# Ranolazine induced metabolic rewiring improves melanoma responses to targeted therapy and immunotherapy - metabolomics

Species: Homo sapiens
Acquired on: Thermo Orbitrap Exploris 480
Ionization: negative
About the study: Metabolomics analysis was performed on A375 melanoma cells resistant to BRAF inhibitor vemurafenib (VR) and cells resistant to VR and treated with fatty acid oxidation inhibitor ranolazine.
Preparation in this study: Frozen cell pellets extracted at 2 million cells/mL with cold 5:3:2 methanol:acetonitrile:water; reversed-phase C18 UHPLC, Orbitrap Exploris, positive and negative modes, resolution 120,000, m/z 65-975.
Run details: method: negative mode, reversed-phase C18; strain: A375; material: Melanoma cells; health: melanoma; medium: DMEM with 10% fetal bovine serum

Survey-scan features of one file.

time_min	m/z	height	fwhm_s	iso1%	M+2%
2.36	470.286	6.4e4	5	-	-
2.37	593.373	4.2e5	22	-	-
2.37	845.536	3.9e5	3	50	22
2.37	688.492	2.5e5	13	-	-
2.37	71.014	2.3e5	28	-	-
2.37	864.569	1.7e5	5	-	-
2.37	149.010	1.6e5	3	-	-
2.37	615.361	1.6e5	4	-	-
2.37	596.348	1.2e5	10	-	-
2.37	736.529	1.1e5	5	-	-
2.37	345.168	7.3e4	13	-	-
2.37	269.249	6.4e4	4	-	-
2.37	786.673	6.3e4	4	-	-
2.37	723.498	5.8e4	4	-	-
2.37	432.305	3.2e5	2	-	-
2.37	329.288	3.0e5	27	-	-
2.37	418.289	1.2e5	1	-	-
2.37	196.028	1.1e5	6	-	-
2.37	413.291	9.7e4	6	-	-
2.37	646.454	8.4e4	5	-	-
2.37	409.262	8.1e4	1	-	-
2.37	229.108	7.9e4	2	-	-
2.37	395.239	7.4e4	3	-	-
2.37	700.501	6.9e4	4	-	-
2.37	580.865	6.9e4	2	-	-
2.37	538.377	6.2e4	5	-	-
2.37	747.498	6.1e4	2	-	-
2.37	213.077	5.9e4	4	-	-
2.38	98.171	3.8e5	1	-	-
2.38	379.226	6.7e4	1	-	-
2.38	182.989	5.1e4	2	-	-
2.38	429.214	4.0e5	1	-	-
2.38	95.280	2.5e5	2	-	-
2.38	403.270	1.7e5	1	-	-
2.38	95.392	9.5e4	2	-	-
2.38	131.035	8.8e4	20	-	-
2.38	243.124	6.9e4	3	-	-
2.38	647.466	6.4e4	4	-	-
2.38	403.252	5.9e4	2	-	-
2.38	393.313	5.9e4	2	-	-
2.38	308.198	5.5e4	3	-	-
2.38	427.306	1.6e5	1	-	-
2.38	257.212	8.7e4	1	-	-
2.38	420.305	5.4e4	2	-	-
2.38	220.886	5.0e4	2	-	-
2.39	401.141	1.5e5	14	-	-
2.39	185.118	6.8e4	2	-	-
2.39	194.906	5.8e4	2	-	-
2.39	394.115	5.3e4	2	-	-
2.39	98.283	4.1e5	3	-	-
2.39	795.518	3.7e5	4	52	-
2.39	173.046	2.6e5	25	-	-
2.39	327.254	2.2e5	2	-	-
2.39	528.273	1.7e5	3	-	-
2.39	98.394	8.5e4	3	-	-
2.39	965.537	6.1e4	3	-	-
2.39	221.082	5.2e4	3	-	-
2.40	149.995	7.0e4	13	-	-
2.40	166.994	1.5e5	32	-	-
2.40	526.203	9.2e4	7	-	-
2.41	665.440	4.2e5	2	37	-
2.41	342.178	3.2e5	10	-	-
2.41	409.254	2.8e5	3	-	-
2.41	295.228	1.6e5	7	-	-
2.41	599.508	1.6e5	2	44	-
2.41	311.259	1.3e5	2	-	-
2.41	761.534	1.1e5	6	-	-
2.41	86.173	1.0e5	7	-	-
2.41	281.249	8.5e4	7	-	-
2.41	372.160	6.1e4	1	-	-
2.41	85.029	5.3e4	3	-	-
2.41	299.149	5.0e4	4	-	-
2.41	227.400	4.5e5	4	-	-
2.41	673.482	3.6e5	6	-	-
2.41	533.352	3.4e5	16	-	-
2.41	645.450	1.9e5	8	-	-
2.41	97.328	1.7e5	10	-	-
2.41	297.280	1.6e5	3	-	-
2.41	586.532	8.9e4	2	-	-
2.41	563.249	8.1e4	9	-	-
2.41	257.103	7.9e4	4	-	-
2.41	312.299	7.7e4	4	-	-
2.41	487.419	7.5e4	15	-	-
2.41	160.938	6.9e4	3	-	-
2.41	419.283	6.7e4	2	-	-
2.41	767.487	6.4e4	2	-	-
2.41	672.469	5.5e4	2	-	-
2.42	180.034	3.5e5	21	-	-
2.42	691.456	2.7e5	3	41	-
2.42	641.591	1.7e5	2	-	-
2.42	367.285	1.2e5	2	-	-
2.42	127.040	8.4e4	2	-	-
2.42	669.298	8.4e4	15	-	-
2.42	125.900	7.1e4	3	-	-
2.42	330.292	5.7e4	4	-	-
2.42	273.134	5.7e4	4	-	-
2.42	371.280	5.6e4	2	-	-
2.42	250.145	6.2e5	2	21	-
2.42	887.550	1.1e5	3	-	-
2.42	895.534	1.1e5	3	89	-
